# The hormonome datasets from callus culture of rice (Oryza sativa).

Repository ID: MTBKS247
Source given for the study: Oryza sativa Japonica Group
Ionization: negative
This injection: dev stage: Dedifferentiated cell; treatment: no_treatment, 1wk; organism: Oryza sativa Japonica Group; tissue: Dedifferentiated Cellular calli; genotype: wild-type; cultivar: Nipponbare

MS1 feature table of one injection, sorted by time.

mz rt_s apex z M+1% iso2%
263.092 757 4.9e4 - - -
263.177 759 1.6e3 - - -
269.139 759 2.4e5 - - -
269.059 761 1.7e3 - - -
263.069 762 7.2e3 - - -
262.993 766 1.4e3 - - -
269.150 767 1.4e4 - - -
263.150 768 1.7e5 - - -
262.993 770 1.5e3 - - -
269.123 771 1.5e4 - - -
263.129 772 4.0e4 - - -
263.104 774 1.2e4 - - -
263.177 775 7.2e3 - - -
269.176 775 6.1e4 - - -
269.060 776 2.4e4 - - -
263.077 777 1.5e5 - - -
269.129 778 3.3e3 - - -
263.150 780 1.4e5 - - -
269.140 781 4.2e5 - - -
269.166 784 9.3e5 - - -
263.076 785 1.4e5 - - -
263.085 785 3.3e4 - - -
269.175 787 7.4e4 - - -
263.129 788 9.8e4 - - -
269.096 789 2.0e3 - - -
263.150 789 4.0e4 - - -
263.025 791 3.3e3 - - -
269.139 792 2.9e5 - - -
263.140 792 9.4e3 - - -
263.056 792 5.9e3 - - -
263.069 792 2.3e3 - - -
269.249 794 1.4e3 - - -
262.976 795 1.2e3 - - -
269.059 797 1.1e3 - - -
268.999 798 5.0e4 - - -
263.177 800 3.9e3 - - -
263.041 802 2.5e3 - - -
269.123 803 2.4e4 - - -
269.176 804 4.6e4 - - -
263.069 805 3.8e3 - - -
269.249 806 1.7e3 - - -
263.085 807 3.1e3 - - -
262.993 808 1.3e3 - - -
268.999 812 2.2e4 - - -
263.077 814 2.1e4 - - -
263.113 814 7.0e3 - - -
269.081 814 1.8e3 - - -
269.166 817 1.3e3 - - -
269.176 819 4.7e4 - - -
263.177 820 7.0e3 - - -
263.069 821 3.1e3 - - -
269.067 823 2.8e3 - - -
269.006 823 1.2e3 - - -
262.988 823 9.6e3 - - -
269.103 826 1.2e6 - - -
263.096 827 4.2e4 - - -
268.999 827 1.7e3 - - -
263.140 828 8.4e3 - - -
263.041 828 1.7e3 - - -
269.082 831 5.1e3 - - -
269.067 831 2.4e3 - - -
269.176 833 3.0e4 - - -
269.034 834 1.1e3 - - -
269.151 837 2.2e3 - - -
269.123 838 7.3e3 - - -
269.159 838 5.4e3 - - -
269.115 838 3.1e3 - - -
263.096 838 3.2e4 - - -
269.059 839 2.9e3 - - -
263.150 839 1.4e5 - - -
263.104 845 1.0e4 - - -
268.999 845 7.2e3 - - -
263.177 846 1.6e3 - - -
262.993 847 9.2e2 - - -
269.067 847 2.0e3 - - -
263.087 849 6.4e3 - - -
269.249 851 1.3e3 - - -
263.041 851 1.9e3 - - -
263.129 854 9.8e3 - - -
269.103 855 6.8e5 - - -
262.993 855 1.2e3 - - -
269.176 857 2.7e5 - - -
263.041 858 1.8e3 - - -
269.060 858 1.5e3 - - -
269.068 859 2.2e3 - - -
263.177 860 2.1e3 - - -
269.017 861 1.4e3 - - -
262.993 861 1.2e3 - - -
263.068 862 1.1e3 - - -
263.092 864 1.4e4 - - -
263.006 866 2.4e4 - - -
263.113 867 3.3e3 - - -
269.067 867 1.4e3 - - -
263.140 868 2.7e3 - - -
263.068 869 1.0e3 - - -
268.999 869 2.0e3 - - -
214.003 872 1.6e3 - - -
214.072 872 1.3e3 - - -
209.155 872 2.5e3 - - -
214.159 873 1.5e3 - - -
214.153 874 3.6e3 - - -
214.088 874 2.6e3 - - -
214.156 874 2.4e3 - - -
214.081 875 1.8e3 - - -
209.101 875 2.6e3 - - -
214.117 877 8.0e5 - - -
208.984 880 2.1e3 - - -
214.173 880 1.8e3 - - -
209.045 881 5.9e3 - - -
209.155 882 1.3e3 - - -
214.145 882 1.8e6 - - -
209.057 884 1.6e3 - - -
214.109 888 2.2e4 - - -
209.050 889 1.1e3 - - -
209.155 892 3.3e3 - - -
209.101 894 1.4e4 - - -
214.036 895 7.9e2 - - -
214.018 896 9.0e2 - - -
209.013 897 1.5e3 - - -
214.072 899 2.6e3 - - -
214.080 899 1.4e3 - - -
214.044 900 9.8e2 - - -
214.088 900 5.7e2 - - -
214.063 901 2.8e3 - - -
208.985 902 1.5e3 - - -
214.088 902 7.2e2 - - -
214.038 904 1.4e3 - - -
209.057 904 2.2e3 - - -
209.082 906 2.5e4 - - -
214.160 908 2.0e3 - - -
214.117 910 2.7e5 - - -
214.149 912 8.1e5 - - -
209.118 914 5.8e4 - - -
214.081 916 9.4e2 - - -
209.093 917 9.8e3 - - -
214.080 919 6.8e2 - - -
214.091 923 1.2e3 - - -
214.150 927 2.7e4 - - -
209.050 928 1.2e3 - - -
214.087 929 5.6e3 - - -
209.155 929 1.8e3 - - -
209.020 930 9.4e2 - - -
209.101 930 1.1e3 - - -
214.080 930 1.2e3 - - -
214.072 931 1.5e3 - - -
214.117 933 1.1e4 - - -
214.003 933 1.9e3 - - -
209.020 937 8.0e2 - - -
208.985 938 2.2e3 - - -
214.003 938 1.7e3 - - -
209.013 940 1.4e3 - - -
214.036 943 1.4e3 - - -
209.082 944 1.4e4 - - -
209.066 945 1.5e4 - - -
214.063 946 1.7e3 - - -
214.081 947 1.0e3 - - -
209.155 947 1.2e3 - - -
214.036 949 1.3e3 - - -
214.088 953 8.4e2 - - -
214.072 953 1.4e3 - - -
209.101 956 1.3e5 - - -
214.088 959 1.5e3 - - -
214.072 959 1.2e3 - - -
214.072 964 1.6e3 - - -
214.051 966 1.1e3 - - -
209.094 966 6.5e3 - - -
214.003 967 2.2e3 - - -
209.094 967 8.4e3 - - -
209.082 969 3.7e5 - - -
209.101 969 3.1e5 - - -
209.093 971 7.2e3 - - -
214.080 972 1.2e3 - - -
209.013 972 1.3e3 - - -
214.036 974 1.2e3 - - -
214.003 976 1.8e3 - - -
209.155 977 1.6e3 - - -
209.005 978 6.2e3 - - -
209.013 978 1.1e3 - - -
214.153 979 2.3e3 - - -
209.013 981 1.2e3 - - -
209.050 981 1.1e3 - - -
214.088 982 2.1e3 - - -
214.062 984 1.7e3 - - -
214.072 985 1.6e3 - - -
214.003 987 1.8e3 - - -
209.050 987 1.0e3 - - -
209.013 987 1.5e3 - - -
214.145 989 3.2e5 - - -
209.119 989 5.6e4 - - -
214.062 990 1.5e3 - - -
209.155 991 1.3e3 - - -
214.088 996 9.7e2 - - -
209.050 996 1.4e3 - - -
214.063 998 1.8e3 - - -
214.072 999 1.7e3 - - -
214.036 999 9.4e2 - - -
209.057 999 2.3e3 - - -
214.153 1000 3.8e3 - - -
209.155 1000 9.5e2 - - -
209.101 1000 3.0e3 - - -
